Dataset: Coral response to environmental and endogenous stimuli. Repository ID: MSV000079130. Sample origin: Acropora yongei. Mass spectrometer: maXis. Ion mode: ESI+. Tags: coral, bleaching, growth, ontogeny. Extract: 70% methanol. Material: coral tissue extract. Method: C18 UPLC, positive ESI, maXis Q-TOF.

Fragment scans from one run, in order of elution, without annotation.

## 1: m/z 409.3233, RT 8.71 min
	103.054   12
	109.103   15
	123.114   12
	135.114   17
	137.055   18
	159.080   15
	161.095   34
	161.133   14
	163.146   11
	173.095   19
	175.077   11
	175.116   12
	177.093   26
	183.122   14
	189.091   100
	190.094   19
	201.126   16
	203.105   33
	214.097   12
	217.127   17
	225.128   14
	245.143   12
	267.187   11
	269.154   23
	270.163   15
	282.166   15
	292.179   17
	293.186   12

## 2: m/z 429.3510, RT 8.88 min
	97.097   16
	109.100   20
	110.071   29
	117.056   19
	123.076   20
	133.105   17
	145.063   22
	149.095   28
	158.964   29
	175.073   34
	201.130   36
	218.170   30
	229.150   16
	242.192   17
	246.197   17
	253.159   19
	257.192   22
	259.168   27
	285.186   20
	286.263   17
	299.208   22
	301.239   16
	313.216   51
	328.240   48
	329.245   24
	397.311   39
	412.338   100
	413.335   25

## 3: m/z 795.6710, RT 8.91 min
	135.080   6
	201.049   6
	226.951   5
	243.947   8
	294.956   6
	320.855   7
	333.235   5
	365.304   74
	365.363   5
	366.307   31
	367.317   100
	368.320   22
	369.334   5
	381.299   12
	383.325   5
	385.235   8
	410.234   5
	441.893   5
	451.313   8
	459.988   5
	498.832   6
	540.420   5
	565.781   5
	594.822   5
	637.478   5
	727.473   6
	730.143   5
	795.669   5

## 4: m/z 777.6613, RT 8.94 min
	221.999   4
	226.946   5
	233.909   5
	280.992   5
	298.865   6
	311.935   5
	320.852   5
	353.928   5
	365.302   100
	366.307   20
	366.372   5
	367.317   95
	367.372   5
	368.316   14
	378.923   6
	431.322   4
	435.241   5
	435.320   4
	437.141   8
	437.307   5
	437.349   5
	472.199   5
	474.221   4
	502.885   5
	511.783   4
	775.444   5

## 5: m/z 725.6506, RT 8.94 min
	167.050   7
	175.958   9
	226.947   13
	231.069   9
	239.118   9
	243.937   7
	267.266   8
	287.117   9
	352.813   7
	352.896   7
	365.304   37
	365.371   8
	367.316   19
	368.319   6
	380.269   12
	381.299   100
	382.301   28
	383.181   8
	383.310   8
	384.288   6
	384.674   7
	385.239   7
	385.879   12
	386.249   9
	685.444   8
	704.454   8
	706.515   7
	723.405   7

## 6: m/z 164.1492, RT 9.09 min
	82.033   5
	105.053   9
	107.071   20
	120.079   25
	121.091   14
	121.918   8
	127.971   7
	133.078   12
	134.096   51
	135.103   100
	136.071   12
	136.105   35
	136.127   4
	136.969   4
	142.134   5
	146.095   7
	148.108   22
	149.118   32
	150.125   7

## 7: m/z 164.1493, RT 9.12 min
	94.060   9
	105.055   7
	106.061   9
	107.069   24
	107.084   8
	118.064   12
	120.076   10
	121.085   11
	122.094   9
	132.080   10
	133.091   8
	134.094   69
	135.103   100
	136.109   17
	147.085   8
	148.107   28
	149.117   23
	150.118   8
	153.078   8
	164.146   20

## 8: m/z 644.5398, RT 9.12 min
	118.072   13
	133.105   12
	135.114   19
	138.031   15
	158.967   13
	175.951   11
	179.064   14
	202.963   12
	217.936   14
	226.950   14
	243.941   12
	262.252   60
	282.279   14
	293.193   14
	294.944   12
	309.192   14
	379.901   12
	380.906   15
	388.142   12
	439.846   11
	440.185   15
	500.477   63
	501.482   47
	518.485   100
	519.485   58
	520.501   15
	547.853   12
	625.514   14

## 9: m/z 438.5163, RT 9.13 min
	107.082   91
	158.959   65
	163.073   78
	186.225   81
	214.250   100
	230.121   76
	232.039   70
	242.285   89
	243.019   49
	247.094   95
	249.182   84
	265.134   81
	279.078   81
	293.135   94
	357.044   79
	371.158   63
	435.840   43

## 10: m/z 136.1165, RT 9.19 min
	61.049   6
	91.039   7
	91.052   7
	92.048   10
	93.050   4
	94.062   5
	103.055   7
	106.065   23
	106.094   5
	107.066   6
	107.085   6
	108.065   6
	118.062   13
	119.071   6
	120.080   48
	121.038   6
	121.088   100
	122.092   16
	123.092   6
	132.077   7
	134.097   23

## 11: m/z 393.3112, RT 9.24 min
	149.024   100
	158.960   70
	169.049   30
	171.082   35
	185.013   23
	222.218   43
	231.126   39
	253.100   35
	281.172   82
	281.833   21
	282.167   41
	293.181   43
	305.163   22
	320.933   69
	358.292   60
	391.244   44

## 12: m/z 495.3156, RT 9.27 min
	122.094   58
	128.959   26
	148.980   47
	156.952   46
	158.963   61
	187.138   62
	223.056   46
	226.954   69
	246.149   27
	249.121   100
	252.873   40
	254.286   40
	296.314   44
	335.207   55
	343.131   62
	360.828   21
	380.319   36
	398.874   51
	402.871   81
	407.249   48
	413.247   33
	424.841   64
	429.163   43
	432.426   35
	439.849   50
	480.399   61
	489.369   19
	493.318   36

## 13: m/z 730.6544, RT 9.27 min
	121.096   7
	200.948   7
	226.955   13
	240.082   5
	294.939   6
	301.137   7
	312.891   6
	321.126   6
	325.021   7
	358.115   6
	361.149   8
	363.185   7
	391.043   7
	393.299   100
	393.351   6
	394.302   23
	395.312   16
	396.917   6
	413.255   6
	420.883   8
	454.783   6
	481.403   6
	589.534   7
	612.838   5
	655.609   5
	669.502   6
	686.434   5
	727.382   8

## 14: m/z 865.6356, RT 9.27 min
	166.179   11
	213.131   10
	226.951   8
	251.126   9
	256.968   12
	320.866   8
	342.921   9
	362.921   10
	388.933   8
	393.175   9
	393.299   67
	394.302   16
	413.265   24
	428.837   9
	437.885   8
	458.964   7
	489.889   10
	490.061   8
	495.163   8
	495.302   100
	496.307   28
	497.301   10
	499.097   8
	532.501   9
	572.162   7
	593.818   8
	624.854   9
	731.838   9

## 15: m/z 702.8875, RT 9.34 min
	124.048   20
	135.001   13
	158.965   14
	162.994   15
	165.166   15
	175.951   14
	200.941   18
	226.950   100
	227.950   16
	233.907   12
	297.921   12
	298.963   12
	316.954   19
	332.173   14
	333.121   12
	362.847   19
	362.931   23
	393.301   17
	394.314   13
	430.865   13
	431.940   15
	440.857   15
	468.880   18
	520.846   13
	552.727   14
	612.169   13
	687.360   14
	699.619   13

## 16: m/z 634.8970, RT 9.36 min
	158.967   21
	181.078   16
	200.950   14
	226.954   100
	227.954   17
	237.105   15
	248.181   12
	263.158   13
	264.160   16
	280.884   15
	291.190   12
	296.999   13
	302.148   13
	308.834   15
	310.178   12
	387.163   15
	393.288   13
	396.967   12
	423.220   21
	436.303   17
	471.354   12
	487.494   13
	519.454   14
	560.325   15
	565.121   15
	570.057   13
	631.600   13
	633.331   13

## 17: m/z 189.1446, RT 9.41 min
	128.963   19
	134.096   100
	134.144   16
	135.097   13
	136.162   16
	145.077   17
	149.116   29
	150.123   17
	159.086   17
	173.104   14
	174.114   12
	175.145   15
	189.141   17

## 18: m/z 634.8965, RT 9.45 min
	107.962   12
	137.097   16
	158.966   20
	183.138   16
	226.952   100
	227.947   11
	228.955   15
	236.098   12
	240.921   12
	263.120   14
	264.128   12
	294.948   13
	301.156   13
	362.848   13
	362.918   17
	377.141   16
	385.180   11
	387.175   11
	393.313   16
	394.300   20
	400.890   12
	405.173   13
	499.283   12
	500.413   12
	521.897   11
	631.475   12
	631.535   11
	633.329   13

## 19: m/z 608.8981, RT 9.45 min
	129.985   16
	132.981   14
	135.006   10
	138.015   15
	153.049   13
	177.086   14
	184.896   17
	200.955   100
	201.958   11
	202.952   14
	226.945   15
	236.007   10
	268.947   13
	270.987   16
	273.229   14
	279.186   11
	296.142   14
	310.932   12
	336.931   11
	346.222   16
	354.893   11
	355.231   12
	394.291   13
	394.916   12
	420.841   14
	537.950   17
	553.323   10
	605.418   15

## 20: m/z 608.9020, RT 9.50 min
	129.988   9
	157.098   11
	184.081   9
	200.952   100
	203.184   8
	226.944   8
	255.230   8
	270.985   8
	287.181   9
	291.171   8
	292.194   9
	318.294   9
	320.870   10
	331.193   7
	336.931   13
	352.130   10
	372.858   8
	379.260   9
	394.336   12
	395.293   8
	403.163   9
	429.386   7
	434.328   9
	507.335   7
	528.952   9
	532.808   7
	563.275   12
	575.417   8

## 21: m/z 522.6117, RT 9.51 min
	107.963   76
	108.962   81
	109.064   79
	158.959   76
	181.080   87
	181.158   60
	184.884   93
	206.196   88
	226.949   84
	242.869   78
	252.864   56
	253.095   100
	255.122   78
	270.314   53
	284.849   65
	284.919   62
	298.233   59
	304.910   44
	307.149   57
	307.180   65
	337.196   46
	339.829   53
	385.151   65
	394.388   43
	446.406   66
	456.342   44
	483.383   62
	520.427   53

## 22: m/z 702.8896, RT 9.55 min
	135.004   15
	158.962   21
	159.971   17
	181.081   15
	198.958   15
	200.959   21
	226.950   100
	265.958   15
	294.868   17
	329.246   15
	333.950   15
	351.091   14
	359.180   18
	362.856   13
	362.917   31
	378.914   12
	392.172   13
	393.288   16
	394.299   21
	416.870   13
	418.973   18
	451.316   13
	499.786   13
	500.855   19
	569.316   13
	593.171   15
	634.866   17
	700.442   14

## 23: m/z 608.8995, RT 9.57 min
	117.067   13
	135.004   19
	158.963   15
	159.106   14
	200.954   100
	226.959   42
	235.164   15
	237.152   14
	252.879   16
	255.939   15
	268.862   11
	268.940   11
	268.999   15
	282.277   15
	309.198   15
	319.213   17
	319.302   19
	320.883   16
	336.935   26
	388.865   16
	393.309   13
	473.193   17
	525.281   13
	545.474   13
	576.883   20
	606.528   11
	607.258   11
	607.337   12

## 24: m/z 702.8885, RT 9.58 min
	140.956   13
	158.966   13
	226.950   100
	228.964   13
	298.865   15
	306.280   15
	311.144   12
	333.133   16
	335.116   16
	335.200   14
	349.162   13
	360.835   13
	362.924   13
	362.993   23
	369.177   16
	377.343   15
	381.861   15
	393.284   17
	430.919   21
	431.847   17
	437.881   15
	445.363   12
	458.887   17
	463.241   14
	476.893   14
	566.808   13
	574.467   15
	612.867   13

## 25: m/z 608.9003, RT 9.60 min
	133.983   12
	158.085   11
	200.953   100
	226.955   16
	230.983   18
	235.133   15
	251.134   16
	252.880   18
	253.879   11
	259.129   13
	268.845   12
	307.074   17
	310.157   13
	320.861   13
	321.860   11
	337.860   12
	341.153   14
	361.204   12
	365.160   12
	393.304   13
	407.271   14
	422.341   15
	429.788   18
	430.845   12
	525.345   14
	607.214   13
	607.262   12
	607.363   13

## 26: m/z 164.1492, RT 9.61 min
	93.065   7
	94.064   7
	103.047   11
	105.058   6
	107.072   6
	108.073   5
	116.061   6
	119.056   5
	119.074   6
	120.080   29
	121.083   8
	122.093   12
	132.087   6
	134.095   59
	135.102   100
	136.106   9
	146.078   5
	146.101   7
	147.102   5
	148.111   21
	149.116   36
	149.139   4
	150.119   10
	162.127   6

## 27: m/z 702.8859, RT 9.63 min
	127.110   15
	158.205   15
	158.961   21
	211.095   12
	226.952   100
	227.952   14
	228.954   11
	244.975   11
	294.936   15
	296.991   14
	311.170   15
	349.287   10
	361.139   11
	362.929   33
	427.241   12
	430.919   14
	433.016   13
	449.237   11
	462.255   13
	468.191   12
	518.451   12
	538.882   13
	567.469   13
	627.554   11
	641.506   13
	650.860   13
	668.854   11
	699.429   11

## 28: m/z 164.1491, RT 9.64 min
	91.052   10
	105.073   6
	106.063   5
	108.079   16
	116.944   7
	120.079   14
	121.086   8
	122.093   9
	132.084   8
	134.095   87
	135.103   100
	135.132   8
	136.106   12
	137.111   6
	146.091   15
	148.113   20
	149.119   34
	150.122   7

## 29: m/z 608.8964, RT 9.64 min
	135.010   16
	141.162   16
	193.080   14
	200.950   100
	226.948   33
	239.147   11
	249.166   14
	265.963   13
	267.156   10
	268.938   12
	269.866   21
	270.976   12
	276.934   9
	283.262   16
	336.926   16
	337.931   12
	385.221   12
	393.258   12
	414.299   13
	430.839   8
	440.225   10
	472.809   15
	475.435   17
	525.292   10
	571.452   10
	605.891   14
	606.396   10
	607.371   17

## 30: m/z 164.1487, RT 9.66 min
	105.061   8
	106.061   7
	107.072   12
	108.073   5
	109.089   5
	115.051   6
	117.052   6
	120.078   24
	121.088   9
	134.095   100
	135.103   95
	136.105   17
	144.067   5
	146.095   8
	147.095   7
	148.112   24
	149.119   21
	150.120   7

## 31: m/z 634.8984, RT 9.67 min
	90.974   13
	132.985   14
	158.963   21
	218.923   15
	226.948   100
	227.952   21
	229.952   14
	242.142   13
	245.086   13
	261.150   19
	275.873   14
	277.176   17
	294.942   17
	329.144   14
	362.922   26
	381.291   12
	384.792   13
	387.937   17
	407.202   15
	418.357   12
	441.291   16
	444.302   15
	452.867   15
	531.436   14
	562.370   12
	594.299   15
	601.550   13
	633.379   12

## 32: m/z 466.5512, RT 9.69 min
	107.964   42
	123.946   59
	132.988   100
	178.091   61
	227.959   64
	242.278   83
	261.067   65
	264.856   92
	265.962   56
	280.154   73
	329.243   65
	329.275   100
	337.937   65
	380.166   61
	395.818   64
	464.111   30
	464.269   44
	464.308   44
	464.707   44

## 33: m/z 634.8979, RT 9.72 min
	158.962   39
	184.093   13
	200.958   14
	226.951   100
	238.112   12
	243.954   13
	263.136   11
	275.163   14
	277.148   15
	279.162   12
	280.994   10
	294.876   14
	294.936   14
	297.163   13
	310.929   11
	352.883   16
	362.931   18
	363.853   14
	365.891   10
	404.933   22
	412.938   13
	415.274   12
	425.828   11
	435.223   10
	555.357   13
	567.793   11
	569.340   17
	632.486   11

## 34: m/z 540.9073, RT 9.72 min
	128.954   12
	132.986   14
	135.004   22
	158.967   11
	200.951   100
	218.916   13
	226.954   12
	233.908   15
	238.902   19
	263.158   15
	265.958   16
	303.132   13
	336.926   26
	349.165   13
	386.850   12
	388.849   15
	393.217   15
	404.909   12
	405.839   17
	422.247   17
	431.920   14
	471.245   13
	471.354   13
	485.383   13
	493.289   13
	538.278   16
	538.604   20
	539.276   15

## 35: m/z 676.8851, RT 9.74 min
	129.987   19
	134.985   19
	200.951   100
	226.949   58
	243.936   16
	265.962   18
	270.977   17
	293.146   14
	316.976   17
	331.126   16
	336.927   29
	349.251   14
	387.163   19
	389.178   14
	393.300   15
	395.303   20
	404.917   25
	437.218   15
	446.878   13
	447.418   15
	449.968   14
	486.830   16
	500.810   15
	513.344   13
	540.797   17
	589.826   14
	616.329   14
	673.506   16

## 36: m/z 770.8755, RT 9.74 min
	111.119   17
	158.966   20
	200.956   17
	226.949   100
	230.953   17
	242.917   19
	243.939   15
	253.176   17
	254.939   15
	294.876   16
	294.943   18
	336.924   18
	362.926   63
	364.845   14
	364.921   20
	385.797   16
	414.265   16
	430.915   38
	432.884   17
	448.319   14
	459.321   19
	488.870   16
	498.892   21
	586.867   16
	589.865   14
	640.867   17
	655.382   16
	707.824   17

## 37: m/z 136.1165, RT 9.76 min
	105.053   5
	106.063   25
	107.066   4
	120.080   41
	121.088   100
	122.090   13
	134.095   17

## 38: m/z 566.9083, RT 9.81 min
	158.963   60
	159.970   12
	160.973   8
	161.021   8
	200.950   10
	209.955   11
	217.077   10
	226.951   100
	227.989   11
	228.967   11
	235.035   9
	241.938   9
	281.131   13
	290.223   10
	294.953   10
	301.153   13
	339.171   9
	352.841   9
	397.189   13
	417.845   9
	434.874   9
	462.371   14
	520.189   12
	532.365   9
	537.244   13
	549.598   9
	564.322   11
	565.256   10

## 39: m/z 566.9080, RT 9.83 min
	140.960   9
	158.963   55
	159.957   8
	165.054   9
	176.969   11
	209.191   9
	226.949   100
	263.084   8
	285.939   8
	290.233   10
	293.176   10
	294.935   23
	303.239   10
	303.842   11
	312.883   13
	319.187   11
	329.170   14
	337.158   10
	362.931   9
	364.894   9
	366.896   10
	371.074   8
	419.225   9
	451.197   10
	454.797   12
	467.468   8
	481.348   12
	563.353   11

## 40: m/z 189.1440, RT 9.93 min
	94.064   8
	103.946   13
	105.088   10
	116.980   5
	117.067   14
	118.969   12
	119.060   15
	132.062   15
	133.068   9
	134.096   100
	135.100   12
	135.969   5
	143.154   16
	144.081   6
	148.120   11
	149.118   52
	150.123   11
	156.072   13
	159.083   8
	159.101   18
	160.090   14
	160.114   9
	173.125   10
	174.122   13
	175.123   8
	189.144   25

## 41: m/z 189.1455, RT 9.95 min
	91.052   10
	107.084   12
	118.967   10
	119.074   12
	120.079   7
	131.069   11
	134.095   100
	135.099   12
	145.087   8
	148.106   10
	149.121   52
	150.121   9
	159.094   9
	160.108   11
	161.112   8
	172.113   11
	173.100   8
	174.119   7
	175.132   11
	189.144   11

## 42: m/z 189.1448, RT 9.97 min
	100.956   9
	106.908   15
	118.064   14
	120.080   13
	134.095   100
	135.098   23
	144.079   14
	146.101   14
	147.105   14
	148.117   15
	149.120   72
	150.119   9
	159.088   10
	160.119   14
	161.115   12
	174.113   24
	175.137   10

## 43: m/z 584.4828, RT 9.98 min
	107.966   42
	120.982   36
	150.131   54
	158.965   38
	163.071   30
	175.959   37
	200.950   39
	202.950   35
	202.987   40
	226.954   100
	237.121   38
	242.152   39
	242.924   29
	243.940   65
	245.911   35
	247.089   50
	264.942   50
	268.174   35
	294.955   40
	307.053   33
	312.943   45
	322.886   31
	342.880   30
	487.407   36
	517.280   30
	540.002   40
	577.337   42
	582.556   42

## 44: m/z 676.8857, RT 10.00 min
	134.999   14
	158.963   21
	200.952   100
	226.956   34
	232.969   10
	239.164   12
	241.101   11
	253.183   14
	268.937   12
	270.974   10
	289.211   12
	309.220   11
	336.928   24
	374.900   14
	378.911   10
	388.859   13
	408.917   10
	415.864   10
	446.935   13
	467.307   14
	470.824   12
	472.964   15
	483.544   11
	487.307   17
	491.988   12
	497.845   10
	514.867   11
	673.555   13

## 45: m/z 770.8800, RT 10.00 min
	150.129   14
	158.961   14
	197.082   14
	200.957   21
	216.925   19
	226.955   20
	251.981   19
	294.923   24
	294.946   20
	298.968   19
	336.925   14
	353.916   19
	362.927   45
	381.888   23
	393.301   14
	427.133   20
	430.908   100
	430.962   14
	441.303   16
	498.901   38
	499.899   28
	509.233   15
	566.804   18
	592.727   16
	621.579   17
	675.928   18
	690.472   16
	768.614   16

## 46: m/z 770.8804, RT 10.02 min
	120.987   22
	226.954   100
	228.953   18
	243.950   19
	259.906   18
	268.958   19
	278.832   20
	294.939   29
	305.216   19
	307.156   22
	311.946   20
	329.248   17
	362.858   17
	362.930   29
	363.943   19
	413.260   21
	420.879   14
	427.854   14
	430.920   33
	431.919   17
	446.906   17
	451.886   20
	501.370   16
	518.882   17
	566.863   16
	573.846   14
	647.412   20
	769.036   16

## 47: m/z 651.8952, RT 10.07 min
	135.054   15
	153.051   13
	158.961   16
	159.945   13
	176.031   14
	216.915   14
	226.950   100
	227.956   13
	239.101   15
	242.938   13
	243.947   42
	252.868   14
	294.223   14
	295.081   16
	298.860   14
	310.837   14
	311.941   14
	314.921   18
	362.942   14
	388.174   17
	401.169   15
	402.202   16
	416.207   15
	447.902   17
	471.842   15
	546.848   15
	649.445   13
	649.561   14

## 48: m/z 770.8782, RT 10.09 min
	158.962   31
	226.950   100
	227.956   15
	237.103   12
	250.148   12
	272.956   12
	276.929   15
	294.936   20
	362.927   70
	363.924   14
	364.938   14
	366.866   14
	369.861   15
	375.289   13
	408.835   14
	414.261   15
	430.909   21
	433.191   12
	441.197   14
	451.887   12
	457.280   13
	469.960   13
	487.859   13
	502.852   13
	503.754   18
	635.262   14
	639.402   15
	698.163   12

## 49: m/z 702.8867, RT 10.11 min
	158.962   17
	200.951   13
	219.070   14
	226.952   100
	227.948   19
	228.950   10
	242.928   12
	284.996   15
	289.249   11
	293.168   10
	294.941   26
	295.942   10
	296.870   11
	307.923   10
	341.092   12
	362.927   15
	369.912   8
	409.960   10
	428.323   9
	431.853   9
	436.928   10
	463.894   9
	487.070   10
	502.497   8
	559.970   8
	569.513   12
	578.827   9
	598.863   12

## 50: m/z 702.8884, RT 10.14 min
	151.135   10
	158.962   18
	158.981   7
	170.073   8
	200.948   7
	226.952   100
	249.149   10
	264.093   9
	280.900   7
	292.905   11
	294.938   36
	295.952   11
	305.208   8
	326.120   7
	362.933   33
	363.862   8
	363.936   7
	427.185   10
	428.335   8
	430.928   6
	431.913   7
	432.815   8
	432.911   6
	437.169   10
	493.340   7
	498.841   7
	542.888   10
	643.537   8

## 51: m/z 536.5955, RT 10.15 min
	123.042   88
	128.957   68
	133.989   81
	158.963   85
	176.986   68
	197.966   81
	203.035   76
	226.955   54
	262.105   65
	265.055   75
	265.959   96
	266.957   60
	284.301   75
	298.927   63
	309.815   72
	329.081   56
	333.199   75
	339.297   59
	363.259   100
	363.790   63
	380.245   69
	408.796   74
	426.814   79
	435.237   71
	467.243   79
	474.420   62
	489.281   60
	511.850   75
